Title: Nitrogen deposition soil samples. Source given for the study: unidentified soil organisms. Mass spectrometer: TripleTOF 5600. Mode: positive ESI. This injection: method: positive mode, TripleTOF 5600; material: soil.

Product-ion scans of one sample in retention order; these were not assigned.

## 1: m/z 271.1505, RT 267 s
  43.0573/21
  81.0696/79
  82.0742/20
  84.9593/91
  93.0709/84
  98.9728/43
  105.0689/22
  121.0287/120
  130.0760/100
  145.0997/26
  167.0879/85
  195.0742/61
  209.1492/95
  212.0445/64
  271.1484/1000

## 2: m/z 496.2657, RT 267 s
  91.0533/91
  107.0503/89
  109.0711/150
  120.0838/188
  157.1006/96
  168.0807/74
  171.1103/75
  175.1131/76
  185.1266/130
  225.1587/86
  226.1155/86
  358.2144/108
  376.2294/500
  394.2240/152
  394.2493/228
  414.2545/78
  425.2856/158
  447.1075/81
  460.2473/328
  461.2637/82
  478.2502/334
  496.2727/1000

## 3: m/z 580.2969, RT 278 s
  46.0709/258
  147.0423/389
  155.0721/150
  157.0997/151
  169.0994/208
  196.1706/112
  235.1541/184
  259.1142/1000
  263.0924/195
  301.1411/626
  302.1376/975
  363.1803/76
  383.1509/235
  403.2192/81
  409.1944/81
  431.1778/749
  449.1972/934
  527.2491/276
  539.2140/372
  562.2061/380

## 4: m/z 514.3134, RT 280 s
  91.0573/29
  120.0873/33
  172.0731/53
  205.1150/109
  214.1808/59
  236.1625/1000
  298.1292/87
  344.2049/56
  364.1902/58
  422.0972/62
  433.1992/21
  433.2522/63
  452.1850/21
  468.2024/44
  497.1722/124
  497.1953/45
  497.2625/101
  497.2866/90

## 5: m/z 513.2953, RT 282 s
  91.0519/41
  119.0864/140
  120.0811/47
  127.0762/193
  135.0839/50
  137.0966/100
  172.0786/393
  175.1101/113
  236.1004/131
  252.1387/68
  256.1410/137
  257.1241/69
  269.1521/70
  442.2372/180
  495.2258/381
  496.2570/1000
  496.2815/571
  513.2928/969

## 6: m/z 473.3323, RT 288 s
  135.1111/57
  137.0950/57
  185.0949/66
  246.2360/153
  248.1624/1000
  419.2920/100
  455.1820/52
  455.2061/52

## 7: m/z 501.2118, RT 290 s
  57.0710/48
  133.1043/48
  145.0666/101
  157.0662/26
  157.1025/53
  167.0661/81
  167.0725/407
  173.0641/138
  177.1301/28
  189.0893/87
  203.0642/30
  219.0589/296
  233.0764/128
  233.1130/128
  245.0819/1000
  279.1096/35
  353.1088/39
  399.1328/168
  399.1611/294
  420.2758/172
  484.2410/46

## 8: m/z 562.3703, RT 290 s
  86.0986/307
  110.0701/297
  166.0594/243
  178.1325/378
  199.1753/333
  209.1386/580
  213.1618/207
  223.1572/775
  227.1703/213
  237.1347/654
  277.1968/79
  332.2060/516
  336.1932/173
  350.2336/442
  449.2842/1000
  463.2983/406
  463.3122/152
  477.2868/412
  517.3605/429
  534.3651/654

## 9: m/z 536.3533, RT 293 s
  73.0471/50
  147.0676/299
  189.1251/46
  207.0424/97
  209.0846/194
  221.0854/224
  225.1766/50
  265.0238/55
  281.0519/1000
  293.1367/237
  326.9581/167
  341.0078/46
  341.0247/62
  367.1249/64
  415.0372/248
  421.2738/52
  483.1909/55
  501.3015/75
  503.0851/113
  503.1073/113
  503.1225/56
  519.1546/172

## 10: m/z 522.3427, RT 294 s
  149.0194/238
  173.1290/171
  191.0700/404
  193.1319/180
  209.0815/188
  223.0579/582
  223.0966/266
  226.1812/1000
  227.1755/196
  244.1901/304
  251.0925/360
  279.1492/244
  311.1988/172
  353.0995/457
  385.1484/255
  425.2665/201
  427.2758/201
  451.2224/276
  469.2945/351
  469.3117/422
  487.2812/859
  504.2676/219

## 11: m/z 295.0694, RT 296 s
  67.0561/86
  79.0564/78
  81.0722/32
  93.0692/84
  101.0606/35
  109.1024/91
  125.0970/39
  128.0598/59
  132.0463/121
  133.0998/30
  146.0253/201
  161.0411/44
  168.0689/91
  172.1233/46
  195.0571/244
  196.0685/221
  224.0578/157
  239.0888/81
  252.0538/1000
  260.2088/113
  278.2207/394
  280.0487/439

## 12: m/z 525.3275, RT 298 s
  105.0701/48
  120.0793/91
  147.1184/88
  159.1167/52
  175.1168/44
  211.1534/54
  262.1239/80
  264.1379/44
  268.1304/61
  278.1617/41
  297.1874/78
  378.2059/52
  398.2417/74
  401.2405/75
  416.2604/143
  426.2446/111
  444.2505/263
  444.2774/83
  462.2643/579
  472.2579/63
  480.2718/1000
  525.3249/90

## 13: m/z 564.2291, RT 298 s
  91.0531/85
  105.0696/43
  120.0808/34
  180.0869/28
  186.0917/71
  206.0995/30
  243.1197/49
  307.1370/37
  344.1266/116
  416.1595/43
  456.2191/179
  457.1924/156
  470.1913/91
  472.2118/91
  474.2321/319
  482.2001/230
  500.2029/386
  500.2255/164
  518.1809/250
  518.2167/1000
  529.2764/48
  564.2330/644

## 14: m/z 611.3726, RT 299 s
  195.1184/157
  221.0815/121
  222.0868/167
  266.9965/633
  267.9914/500
  281.0501/205
  282.0514/308
  308.1916/447
  355.0709/403
  356.0693/1000
  379.2447/159
  401.9836/123
  416.0321/125
  480.2737/134
  490.0580/135
  492.3243/136
  501.2151/182
  519.2245/139
  548.3241/191
  565.2404/582
  575.3627/147
  593.3583/745

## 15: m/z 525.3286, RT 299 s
  91.0550/32
  107.0832/34
  120.0838/36
  159.1128/125
  186.0917/30
  195.0318/46
  195.1206/46
  233.1302/34
  250.1166/105
  264.1807/72
  278.1488/37
  292.1664/57
  300.1376/77
  320.1943/79
  378.2044/64
  416.2635/169
  426.2328/91
  444.2517/429
  462.2568/462
  462.2765/366
  480.2441/120
  480.2773/1000

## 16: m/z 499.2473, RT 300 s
  93.0732/100
  141.0728/123
  240.1371/320
  326.1077/466
  416.1468/105
  463.2406/1000
  480.2707/339

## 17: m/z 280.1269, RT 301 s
  43.0215/54
  46.0669/56
  65.0420/66
  84.9580/28
  85.0678/38
  91.0555/391
  93.0357/120
  105.0688/21
  121.0275/90
  122.0259/46
  129.0662/47
  131.0168/47
  133.9953/48
  149.0223/1000
  150.0257/703
  166.9974/187
  186.0183/197
  212.0360/120
  226.0448/46
  235.0727/63
  264.0633/134
  266.0858/34

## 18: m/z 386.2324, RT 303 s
  60.0850/36
  74.0957/40
  121.0666/103
  206.0800/1000
  206.0927/217
  307.1762/82
  386.2285/594

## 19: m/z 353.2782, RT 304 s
  83.0495/110
  105.0724/248
  131.0830/277
  135.1167/422
  273.1815/1000
  290.2164/927
  308.2231/212

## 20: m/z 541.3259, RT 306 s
  86.0951/45
  91.0539/46
  120.0804/106
  145.0329/117
  177.0545/452
  177.0688/65
  250.1846/38
  277.1602/81
  279.2274/41
  306.1797/85
  403.1270/195
  428.2353/251
  450.2867/206
  460.2250/52
  460.2462/156
  478.2659/318
  478.2916/159
  481.2182/53
  495.1380/216
  496.2762/1000

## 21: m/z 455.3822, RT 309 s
  69.0684/40
  81.0708/29
  83.0865/29
  93.0701/43
  95.0851/75
  107.0889/88
  109.0998/156
  111.0811/43
  127.1118/27
  135.1134/28
  147.1132/39
  151.1406/40
  165.0690/31
  175.1481/112
  193.1586/135
  211.1675/94
  228.1952/1000
  266.1376/26
  321.1094/29
  337.6680/30
  353.1359/303
  437.3128/51

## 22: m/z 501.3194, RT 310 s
  85.0658/143
  99.0831/154
  145.1030/62
  165.0855/198
  185.1448/140
  191.1466/142
  228.2016/78
  245.0832/726
  257.1559/83
  264.0738/84
  307.0985/90
  399.1340/309
  417.2695/421
  465.3219/1000
  483.2481/453

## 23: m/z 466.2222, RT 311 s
  80.0517/1000
  83.0507/31
  105.0693/283
  187.1168/142
  232.1043/105
  239.0915/214
  250.1668/82
  250.1898/273
  374.1985/67
  385.2337/339

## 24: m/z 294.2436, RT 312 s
  55.0563/193
  67.0552/448
  79.0552/492
  81.0696/629
  83.0858/220
  91.0544/514
  93.0698/631
  95.0850/519
  105.0704/478
  107.0858/503
  111.0797/311
  119.0855/472
  121.1007/317
  133.0995/332
  135.1155/186
  147.1171/251
  149.1352/180
  175.1490/187
  185.1325/183
  241.1960/365
  277.2170/1000
  294.2462/539

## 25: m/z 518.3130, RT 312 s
  79.0562/90
  135.1198/59
  147.0454/61
  173.1268/266
  243.1688/158
  254.0776/81
  266.1340/82
  369.1990/97
  397.2621/302
  428.2523/418
  430.2246/210
  455.3077/108
  465.2346/327
  465.3001/218
  482.2888/999
  483.2828/1000
  501.2645/113

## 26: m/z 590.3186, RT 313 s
  46.0682/107
  86.0945/122
  110.0722/894
  178.1325/560
  199.1830/185
  223.1520/353
  223.1613/333
  225.1115/118
  227.1729/494
  251.1474/437
  295.2241/180
  346.2240/732
  364.2191/325
  364.2451/100
  449.3170/584
  477.2984/115
  477.3195/1000
  505.3210/88
  544.2827/245
  562.3830/435
  562.4095/467
  562.4399/249

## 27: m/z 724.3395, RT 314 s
  69.0352/212
  155.0697/511
  173.0802/141
  241.1096/269
  241.1220/38
  259.1151/93
  259.1321/40
  277.1280/137
  327.1371/45
  334.2433/121
  345.1463/123
  345.1611/54
  417.1277/67
  431.1947/189
  431.2169/17
  517.2256/169
  517.2395/38
  535.2292/76
  621.3007/51
  707.2956/121
  707.3261/66
  724.3469/1000

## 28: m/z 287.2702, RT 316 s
  46.0675/393
  81.0703/236
  83.0906/53
  95.0851/85
  189.1559/560
  225.1833/1000
  242.2062/91

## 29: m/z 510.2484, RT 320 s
  77.0406/35
  105.0712/145
  107.0504/1000
  119.0509/132
  133.0632/395
  145.0624/674
  145.0677/461
  159.0770/102
  163.0749/900
  181.0882/379
  193.0778/168
  193.0921/168
  251.1079/191
  325.1324/218
  341.1027/149
  475.2856/351
  493.2165/537

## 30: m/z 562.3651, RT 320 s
  86.0998/31
  87.1019/27
  111.0417/20
  129.0558/32
  155.0711/107
  173.0807/313
  201.1142/41
  217.1090/98
  257.1614/61
  345.1383/53
  345.1554/124
  345.1829/53
  506.3227/86
  509.2828/86
  516.2632/22
  545.2598/1000
  545.3098/67
